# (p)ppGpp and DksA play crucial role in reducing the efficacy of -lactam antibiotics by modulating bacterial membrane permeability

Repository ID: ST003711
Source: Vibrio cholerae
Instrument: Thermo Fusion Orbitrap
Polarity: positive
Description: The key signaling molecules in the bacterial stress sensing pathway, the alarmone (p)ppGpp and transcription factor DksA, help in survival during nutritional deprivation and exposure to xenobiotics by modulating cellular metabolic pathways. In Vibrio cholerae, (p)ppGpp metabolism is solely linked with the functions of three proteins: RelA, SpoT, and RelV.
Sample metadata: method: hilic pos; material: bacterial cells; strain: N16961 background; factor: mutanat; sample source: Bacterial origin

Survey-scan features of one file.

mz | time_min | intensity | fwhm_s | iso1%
513.5723 | 4.23 | 6.7e3 | 48 | -
569.5336 | 4.23 | 6.2e3 | 30 | -
948.2458 | 4.23 | 6.0e3 | 23 | -
907.4235 | 4.23 | 5.4e3 | 9 | -
260.7609 | 4.26 | 6.0e4 | 59 | -
320.7167 | 4.26 | 4.1e4 | 55 | -
319.2844 | 4.26 | 4.0e4 | 297 | -
536.1655 | 4.26 | 1.6e4 | 241 | -
347.7358 | 4.26 | 1.3e4 | 57 | -
170.8544 | 4.26 | 1.1e4 | 50 | -
365.7073 | 4.26 | 1.1e4 | 57 | -
866.5253 | 4.26 | 1.1e4 | 34 | -
266.7531 | 4.26 | 1.0e4 | 57 | -
345.2134 | 4.26 | 9.8e3 | 20 | -
456.6024 | 4.26 | 7.8e3 | 50 | -
189.8900 | 4.26 | 7.1e3 | 32 | -
205.0859 | 4.26 | 6.4e3 | 103 | -
579.7765 | 4.26 | 5.6e3 | 12 | -
563.8023 | 4.26 | 5.6e3 | 14 | -
839.6046 | 4.26 | 5.5e3 | 16 | -
336.6907 | 4.28 | 6.3e4 | 59 | -
262.7580 | 4.28 | 6.1e4 | 59 | -
322.7140 | 4.28 | 2.8e4 | 53 | -
287.7798 | 4.28 | 2.3e4 | 55 | -
188.0684 | 4.28 | 2.1e4 | 9 | -
392.6520 | 4.28 | 1.8e4 | 50 | -
408.6261 | 4.28 | 1.7e4 | 51 | -
544.5118 | 4.28 | 1.7e4 | 51 | -
172.0944 | 4.28 | 1.5e4 | 11 | -
283.0521 | 4.28 | 1.5e4 | 21 | -
437.6424 | 4.28 | 1.4e4 | 46 | -
284.0469 | 4.28 | 1.4e4 | 20 | -
398.6440 | 4.28 | 1.1e4 | 48 | -
148.0969 | 4.28 | 1.1e4 | 9 | -
215.1254 | 4.28 | 1.0e4 | 66 | -
903.4289 | 4.28 | 8.0e3 | 44 | -
302.1459 | 4.28 | 7.8e3 | 16 | -
172.8514 | 4.28 | 7.5e3 | 55 | -
450.6107 | 4.28 | 7.1e3 | 43 | -
188.1281 | 4.28 | 6.0e3 | 18 | -
259.1037 | 4.28 | 5.9e3 | 14 | -
499.5957 | 4.28 | 5.6e3 | 14 | -
489.8699 | 4.28 | 5.2e3 | 12 | -
188.8252 | 4.31 | 2.1e4 | 57 | -
817.7140 | 4.31 | 1.5e4 | 35 | -
454.6052 | 4.31 | 1.3e4 | 55 | -
889.4518 | 4.31 | 7.9e3 | 34 | -
236.9153 | 4.31 | 7.5e3 | 66 | -
75.0999 | 4.31 | 7.3e3 | 97 | -
197.8733 | 4.31 | 5.7e3 | 39 | -
394.6493 | 4.34 | 3.3e4 | 50 | -
139.9147 | 4.34 | 3.3e4 | 55 | -
246.7840 | 4.34 | 3.1e4 | 59 | -
396.6466 | 4.34 | 2.4e4 | 53 | -
798.7817 | 4.34 | 1.4e4 | 39 | -
796.7846 | 4.34 | 1.3e4 | 46 | -
815.7168 | 4.34 | 1.3e4 | 41 | -
775.8553 | 4.34 | 1.2e4 | 41 | -
773.8580 | 4.34 | 1.2e4 | 39 | -
843.5987 | 4.34 | 1.2e4 | 41 | -
803.7373 | 4.34 | 1.0e4 | 25 | -
820.6722 | 4.34 | 1.0e4 | 34 | -
292.2201 | 4.34 | 9.5e3 | 92 | -
528.5379 | 4.34 | 9.2e3 | 46 | -
800.7790 | 4.34 | 9.1e3 | 28 | -
842.6378 | 4.34 | 9.0e3 | 41 | -
756.9229 | 4.34 | 8.8e3 | 43 | -
799.7427 | 4.34 | 7.6e3 | 46 | -
376.6782 | 4.34 | 7.6e3 | 46 | -
780.8103 | 4.34 | 6.6e3 | 44 | -
522.5975 | 4.34 | 6.4e3 | 53 | -
405.6944 | 4.34 | 5.5e3 | 30 | -
412.6207 | 4.37 | 3.0e4 | 51 | -
94.0653 | 4.37 | 2.7e4 | 296 | -
206.0668 | 4.37 | 1.3e4 | 299 | -
174.1278 | 4.37 | 1.3e4 | 351 | -
777.8524 | 4.37 | 9.4e3 | 57 | -
304.7427 | 4.37 | 9.3e3 | 53 | -
511.5749 | 4.37 | 8.3e3 | 48 | -
349.7331 | 4.37 | 7.8e3 | 55 | -
571.5310 | 4.37 | 7.5e3 | 46 | -
556.2754 | 4.37 | 7.2e3 | 67 | -
587.5049 | 4.37 | 6.6e3 | 41 | -
738.5281 | 4.37 | 6.3e3 | 14 | -
234.1781 | 4.40 | 3.9e4 | 359 | -
186.8283 | 4.40 | 3.4e4 | 59 | -
202.1438 | 4.40 | 2.3e4 | 25 | -
452.6078 | 4.40 | 1.7e4 | 50 | -
82.0527 | 4.40 | 1.6e4 | 226 | -
340.6855 | 4.40 | 1.6e4 | 55 | -
263.1390 | 4.40 | 1.4e4 | 14 | -
421.6684 | 4.40 | 1.3e4 | 39 | -
495.6010 | 4.40 | 1.2e4 | 53 | -
546.5091 | 4.40 | 1.2e4 | 46 | -
474.5741 | 4.40 | 7.4e3 | 51 | -
905.4266 | 4.40 | 6.4e3 | 32 | -
306.7399 | 4.40 | 6.0e3 | 28 | -
226.1802 | 4.40 | 5.4e3 | 80 | -
792.7903 | 4.40 | 5.2e3 | 27 | -
468.5819 | 4.43 | 2.9e4 | 57 | -
486.5532 | 4.43 | 2.6e4 | 46 | -
497.5983 | 4.43 | 8.9e3 | 51 | -
530.5351 | 4.43 | 7.7e3 | 35 | -
752.9286 | 4.43 | 7.6e3 | 23 | -
130.0863 | 4.43 | 6.0e3 | 25 | -
402.2124 | 4.46 | 2.6e4 | 11 | -
542.5145 | 4.46 | 1.5e4 | 44 | -
560.4858 | 4.46 | 1.3e4 | 46 | -
562.4832 | 4.46 | 1.1e4 | 46 | -
618.4445 | 4.46 | 1.1e4 | 44 | -
482.5587 | 4.46 | 9.8e3 | 50 | -
299.9567 | 4.46 | 9.3e3 | 23 | -
178.1339 | 4.46 | 8.6e3 | 12 | -
115.0754 | 4.46 | 7.8e3 | 126 | -
696.3714 | 4.46 | 6.9e3 | 23 | -
685.2037 | 4.46 | 6.8e3 | 32 | -
708.3503 | 4.46 | 6.6e3 | 11 | -
289.2374 | 4.46 | 5.8e3 | 62 | -
604.4678 | 4.46 | 5.6e3 | 44 | -
146.0812 | 4.46 | 5.4e3 | 25 | -
354.2851 | 4.49 | 1.2e4 | 62 | -
526.5406 | 4.49 | 8.6e3 | 46 | -
636.4159 | 4.49 | 7.9e3 | 44 | -
381.2174 | 4.49 | 7.4e3 | 152 | -
292.9937 | 4.49 | 7.0e3 | 11 | -
427.3784 | 4.49 | 6.8e3 | 73 | -
124.0870 | 4.49 | 6.4e3 | 23 | -
189.0524 | 4.49 | 5.6e3 | 37 | -
264.2534 | 4.49 | 5.6e3 | 32 | -
558.4884 | 4.52 | 1.2e4 | 44 | -
664.4575 | 4.52 | 6.9e3 | 74 | -
564.4805 | 4.52 | 6.5e3 | 32 | -
710.3482 | 4.52 | 6.2e3 | 27 | -
219.1339 | 4.55 | 2.7e4 | 20 | -
186.0761 | 4.55 | 1.9e4 | 20 | -
246.1271 | 4.55 | 1.8e4 | 27 | -
364.0654 | 4.55 | 1.4e4 | 20 | -
468.0087 | 4.55 | 1.2e4 | 20 | -
631.7133 | 4.55 | 9.6e3 | 18 | -
616.4472 | 4.55 | 8.8e3 | 25 | -
118.0652 | 4.55 | 8.7e3 | 35 | -
634.4184 | 4.55 | 8.0e3 | 30 | -
306.2428 | 4.55 | 6.9e3 | 99 | -
123.0917 | 4.55 | 6.8e3 | 85 | -
100.0758 | 4.55 | 6.3e3 | 147 | -
409.2717 | 4.55 | 5.7e3 | 57 | -
204.0867 | 4.58 | 6.9e4 | 21 | -
241.9980 | 4.58 | 2.9e4 | 25 | -
342.0867 | 4.58 | 1.6e4 | 11 | -
488.5506 | 4.58 | 1.5e4 | 51 | -
315.9306 | 4.58 | 1.2e4 | 25 | -
378.1021 | 4.58 | 1.1e4 | 18 | -
559.7781 | 4.58 | 9.8e3 | 16 | -
298.0969 | 4.58 | 9.3e3 | 73 | -
258.0375 | 4.58 | 7.0e3 | 11 | -
373.8894 | 4.58 | 6.9e3 | 21 | -
602.4707 | 4.58 | 6.6e3 | 43 | -
391.8606 | 4.58 | 6.6e3 | 21 | -
375.8867 | 4.58 | 6.5e3 | 18 | -
690.3795 | 4.58 | 6.4e3 | 23 | -
136.1050 | 4.58 | 6.1e3 | 67 | -
701.4097 | 4.58 | 5.6e3 | 28 | -
676.4029 | 4.58 | 5.2e3 | 32 | -
409.9156 | 4.61 | 3.2e4 | 18 | -
483.8481 | 4.61 | 2.5e4 | 20 | -
481.8509 | 4.61 | 2.4e4 | 16 | -
103.0544 | 4.61 | 2.1e4 | 21 | -
224.0778 | 4.61 | 1.3e4 | 21 | -
320.0089 | 4.61 | 1.3e4 | 14 | -
620.4415 | 4.61 | 1.1e4 | 34 | -
615.7392 | 4.61 | 1.1e4 | 16 | -
368.2415 | 4.61 | 9.7e3 | 74 | -
694.3743 | 4.61 | 9.3e3 | 41 | -
525.2809 | 4.61 | 9.1e3 | 32 | -
149.0598 | 4.61 | 8.2e3 | 27 | -
469.8715 | 4.61 | 7.8e3 | 18 | -
633.7104 | 4.61 | 7.8e3 | 16 | -
600.4726 | 4.61 | 6.5e3 | 23 | -
622.4390 | 4.61 | 6.3e3 | 37 | -
548.5065 | 4.61 | 6.0e3 | 39 | -
305.0283 | 4.61 | 5.9e3 | 12 | -
541.9411 | 4.61 | 5.7e3 | 14 | -
389.0950 | 4.61 | 5.6e3 | 39 | -
553.3690 | 4.61 | 5.5e3 | 59 | -
638.4130 | 4.61 | 5.2e3 | 16 | -
333.9857 | 4.64 | 5.6e4 | 20 | -
407.9183 | 4.64 | 4.2e4 | 20 | -
222.0972 | 4.64 | 4.1e4 | 21 | -
318.0118 | 4.64 | 2.8e4 | 18 | -
335.9830 | 4.64 | 2.5e4 | 18 | -
290.1711 | 4.64 | 1.6e4 | 9 | -
247.2169 | 4.64 | 1.5e4 | 9 | -
465.8770 | 4.64 | 1.4e4 | 18 | -
721.5068 | 4.64 | 1.4e4 | 21 | 41
393.9415 | 4.64 | 1.4e4 | 20 | -
466.5847 | 4.64 | 1.3e4 | 59 | -
541.8067 | 4.64 | 1.2e4 | 18 | -
617.7367 | 4.64 | 1.1e4 | 16 | -
226.0241 | 4.64 | 9.8e3 | 25 | -
690.5069 | 4.64 | 9.6e3 | 112 | -
326.1096 | 4.64 | 8.2e3 | 21 | -
218.0924 | 4.64 | 7.2e3 | 20 | -
543.8040 | 4.64 | 7.0e3 | 12 | -
281.0090 | 4.64 | 6.5e3 | 11 | -
629.7161 | 4.64 | 6.4e3 | 12 | -
716.5226 | 4.64 | 6.3e3 | 35 | -
167.0833 | 4.64 | 5.5e3 | 14 | -
244.0792 | 4.67 | 6.7e4 | 18 | 8
136.1122 | 4.67 | 4.4e4 | 12 | -
180.1019 | 4.67 | 4.0e4 | 20 | -
208.0137 | 4.67 | 2.9e4 | 21 | -
470.5792 | 4.67 | 2.7e4 | 57 | -
194.9457 | 4.67 | 2.4e4 | 9 | -
391.9444 | 4.67 | 1.9e4 | 16 | -
467.8741 | 4.67 | 1.9e4 | 20 | -
232.9015 | 4.67 | 1.8e4 | 9 | -
557.7808 | 4.67 | 1.7e4 | 16 | -
306.8341 | 4.67 | 1.5e4 | 7 | -
268.8782 | 4.67 | 1.3e4 | 9 | -
216.9276 | 4.67 | 1.3e4 | 7 | -
290.8602 | 4.67 | 1.3e4 | 7 | -
138.0550 | 4.67 | 1.0e4 | 20 | -
485.8456 | 4.67 | 1.0e4 | 20 | -
246.1449 | 4.67 | 1.0e4 | 14 | -
411.9132 | 4.67 | 9.7e3 | 18 | -
555.7835 | 4.67 | 9.0e3 | 18 | -
374.2287 | 4.67 | 8.1e3 | 7 | -
436.2542 | 4.67 | 7.3e3 | 166 | -
125.1074 | 4.67 | 7.1e3 | 59 | -
707.6431 | 4.67 | 6.0e3 | 12 | -
434.9372 | 4.67 | 5.9e3 | 14 | -
356.3524 | 4.67 | 5.7e3 | 73 | -
188.0706 | 4.70 | 4.2e4 | 21 | -
175.0017 | 4.70 | 2.3e4 | 30 | -
247.0939 | 4.70 | 1.6e4 | 64 | -
192.0397 | 4.70 | 1.0e4 | 21 | -
539.8096 | 4.70 | 9.2e3 | 16 | -
205.0900 | 4.70 | 7.6e3 | 18 | -
217.1071 | 4.70 | 5.5e3 | 28 | -
243.0603 | 4.73 | 1.9e4 | 18 | -
360.9948 | 4.73 | 1.2e4 | 7 | -
146.0601 | 4.73 | 5.3e3 | 11 | -
285.0831 | 4.76 | 4.5e4 | 11 | -
323.0389 | 4.76 | 3.5e4 | 9 | -
157.0761 | 4.76 | 1.4e4 | 18 | -
276.2534 | 4.76 | 8.4e3 | 227 | -
200.1838 | 4.76 | 5.4e3 | 14 | -
433.9434 | 4.79 | 8.0e4 | 25 | -
162.0761 | 4.79 | 4.7e4 | 11 | -
159.0917 | 4.79 | 4.3e4 | 21 | 12
153.0407 | 4.79 | 3.6e4 | 19 | -
382.0107 | 4.79 | 2.7e4 | 21 | -
396.9908 | 4.79 | 1.7e4 | 19 | -
460.9624 | 4.79 | 1.6e4 | 27 | -
144.0656 | 4.79 | 1.2e4 | 12 | -
230.2479 | 4.79 | 1.1e4 | 57 | -
581.1011 | 4.79 | 6.5e3 | 19 | -
407.0326 | 4.79 | 6.1e3 | 16 | -
344.0369 | 4.82 | 3.6e4 | 21 | -
739.0349 | 4.82 | 2.8e4 | 18 | -
828.9415 | 4.82 | 2.6e4 | 19 | 28
423.0065 | 4.82 | 1.9e4 | 23 | -
338.0499 | 4.82 | 1.6e4 | 18 | -
682.0798 | 4.82 | 1.1e4 | 14 | -
158.0835 | 4.82 | 1.1e4 | 12 | -
286.0782 | 4.82 | 1.1e4 | 16 | -
358.0994 | 4.82 | 9.9e3 | 16 | -
706.0979 | 4.82 | 8.4e3 | 14 | -
130.0652 | 4.82 | 8.1e3 | 11 | -
300.0939 | 4.85 | 6.2e4 | 16 | 14
753.0117 | 4.85 | 5.6e4 | 18 | -
320.0393 | 4.85 | 3.5e4 | 16 | 10
272.0991 | 4.85 | 3.0e4 | 18 | -
298.0782 | 4.85 | 2.0e4 | 16 | -
284.1572 | 4.85 | 1.5e4 | 12 | -
313.0893 | 4.85 | 1.2e4 | 16 | -
334.1761 | 4.85 | 1.0e4 | 18 | -
331.0998 | 4.85 | 1.0e4 | 16 | -
314.0733 | 4.85 | 9.2e3 | 16 | -
276.1556 | 4.85 | 7.1e3 | 7 | -
307.0781 | 4.85 | 6.7e3 | 16 | -
328.1365 | 4.85 | 6.0e3 | 12 | -
621.1415 | 4.85 | 6.0e3 | 12 | -
282.0834 | 4.88 | 6.5e4 | 19 | 12
283.0912 | 4.88 | 5.8e4 | 16 | -
755.0088 | 4.88 | 4.8e4 | 19 | 24
184.0466 | 4.88 | 3.0e4 | 16 | -
288.0938 | 4.88 | 2.6e4 | 19 | -
663.1053 | 4.88 | 2.6e4 | 16 | 27
343.1553 | 4.88 | 1.9e4 | 19 | -
156.0517 | 4.88 | 1.6e4 | 19 | -
284.0390 | 4.88 | 1.5e4 | 12 | -
566.1831 | 4.88 | 1.3e4 | 12 | -
182.1176 | 4.88 | 1.2e4 | 32 | -
460.2694 | 4.88 | 9.3e3 | 27 | -
151.0490 | 4.88 | 8.9e3 | 11 | -
321.0472 | 4.88 | 8.1e3 | 12 | -
328.0629 | 4.88 | 7.6e3 | 18 | -
583.1855 | 4.88 | 7.4e3 | 11 | -
304.0889 | 4.88 | 7.3e3 | 14 | -
780.0306 | 4.88 | 6.8e3 | 14 | -
721.0638 | 4.88 | 6.2e3 | 12 | -
473.9150 | 4.88 | 5.8e3 | 25 | -
152.0335 | 4.88 | 5.4e3 | 7 | -
627.1286 | 4.91 | 6.0e4 | 18 | 21
323.0521 | 4.91 | 4.8e4 | 19 | -
153.0538 | 4.91 | 3.6e4 | 18 | -
962.1710 | 4.91 | 2.9e4 | 14 | 42
183.0626 | 4.91 | 2.8e4 | 18 | -
315.1048 | 4.91 | 2.4e4 | 16 | -
850.2827 | 4.91 | 2.0e4 | 11 | -
888.2383 | 4.91 | 1.8e4 | 12 | 46
316.0888 | 4.91 | 1.8e4 | 18 | -
135.0302 | 4.91 | 1.6e4 | 16 | -
565.1754 | 4.91 | 1.4e4 | 14 | -
382.0671 | 4.91 | 1.2e4 | 16 | -
946.1974 | 4.91 | 1.2e4 | 12 | -
281.0996 | 4.91 | 7.9e3 | 18 | -
270.0832 | 4.91 | 7.9e3 | 14 | -
740.0382 | 4.91 | 6.6e3 | 16 | -
110.0350 | 4.91 | 6.4e3 | 11 | -
326.0499 | 4.91 | 6.2e3 | 12 | -
168.0516 | 4.91 | 6.2e3 | 12 | -
273.0830 | 4.91 | 5.5e3 | 9 | -
148.0605 | 4.91 | 5.4e3 | 18 | -
299.1100 | 4.94 | 1.6e4 | 16 | -
282.8311 | 4.94 | 1.4e4 | 14 | -
285.3757 | 4.94 | 1.3e4 | 14 | -
343.1481 | 4.94 | 9.7e3 | 12 | -
300.1179 | 4.94 | 8.1e3 | 9 | -
359.9835 | 4.94 | 7.8e3 | 103 | -
598.1969 | 4.94 | 7.5e3 | 9 | -
284.3794 | 4.94 | 6.8e3 | 12 | -
284.1496 | 4.94 | 6.8e3 | 9 | -
329.0839 | 4.94 | 6.6e3 | 16 | -
926.1936 | 4.94 | 5.5e3 | 9 | -
826.9441 | 4.96 | 2.0e4 | 18 | -
362.0088 | 4.96 | 1.8e4 | 21 | -
227.0429 | 4.96 | 1.6e4 | 7 | -
239.1061 | 4.96 | 1.6e4 | 11 | -
810.9704 | 4.96 | 1.5e4 | 18 | -
754.0153 | 4.96 | 1.4e4 | 18 | -
116.0529 | 4.96 | 1.2e4 | 107 | -
334.0994 | 4.96 | 8.9e3 | 14 | -
741.0324 | 4.96 | 7.3e3 | 14 | -
738.5283 | 4.96 | 7.0e3 | 23 | -
245.0882 | 4.96 | 6.2e3 | 14 | -
283.8179 | 4.96 | 5.2e3 | 12 | -
184.1332 | 4.99 | 6.8e4 | 7 | -
397.9849 | 4.99 | 6.2e4 | 21 | -
380.0135 | 4.99 | 6.0e4 | 21 | 13
737.0377 | 4.99 | 3.5e4 | 19 | 29
812.9676 | 4.99 | 2.0e4 | 18 | -
276.1079 | 4.99 | 1.8e4 | 11 | -
314.0638 | 4.99 | 1.7e4 | 16 | -
361.0141 | 4.99 | 1.4e4 | 23 | -
830.9391 | 4.99 | 1.3e4 | 18 | -
902.8741 | 4.99 | 1.0e4 | 18 | -
900.8765 | 4.99 | 9.0e3 | 16 | -
113.0459 | 4.99 | 8.2e3 | 19 | -
904.8714 | 4.99 | 8.2e3 | 16 | -
884.9029 | 4.99 | 7.3e3 | 16 | -
202.1438 | 4.99 | 7.3e3 | 16 | -
431.9553 | 4.99 | 5.7e3 | 12 | -
545.8499 | 5.02 | 3.5e4 | 27 | -
435.9408 | 5.02 | 3.5e4 | 25 | -
529.8758 | 5.02 | 3.0e4 | 14 | -
203.1391 | 5.02 | 3.0e4 | 7 | -
543.8526 | 5.02 | 2.9e4 | 27 | -
417.9694 | 5.02 | 2.5e4 | 23 | -
527.8787 | 5.02 | 2.3e4 | 12 | -
619.7826 | 5.02 | 2.2e4 | 11 | -
469.9201 | 5.02 | 1.9e4 | 34 | -
603.8086 | 5.02 | 1.8e4 | 9 | -
471.9173 | 5.02 | 1.8e4 | 32 | -
547.8473 | 5.02 | 1.7e4 | 12 | -
453.9462 | 5.02 | 1.4e4 | 25 | -
531.8733 | 5.02 | 1.4e4 | 12 | -
605.8059 | 5.02 | 1.2e4 | 12 | -
419.9668 | 5.02 | 1.2e4 | 23 | -
507.8759 | 5.02 | 1.1e4 | 30 | -
146.1176 | 5.02 | 9.7e3 | 12 | -
601.8115 | 5.02 | 9.5e3 | 23 | -
509.8734 | 5.02 | 9.2e3 | 27 | -
444.9884 | 5.02 | 8.1e3 | 19 | -
399.9827 | 5.02 | 7.0e3 | 19 | -
511.9048 | 5.02 | 6.3e3 | 21 | -
414.2154 | 5.02 | 5.4e3 | 9 | -
297.0582 | 5.05 | 2.6e4 | 223 | -
621.7799 | 5.05 | 1.5e4 | 11 | -
677.7413 | 5.05 | 1.3e4 | 11 | -
695.7124 | 5.05 | 1.2e4 | 9 | -
617.7854 | 5.05 | 1.2e4 | 18 | -
693.7151 | 5.05 | 1.2e4 | 18 | -
679.7386 | 5.05 | 1.1e4 | 11 | -
688.4912 | 5.05 | 8.5e3 | 78 | -
434.9470 | 5.05 | 8.4e3 | 21 | -
380.1816 | 5.05 | 7.8e3 | 7 | -
675.7438 | 5.05 | 6.9e3 | 12 | -
299.0541 | 5.05 | 6.8e3 | 20 | -
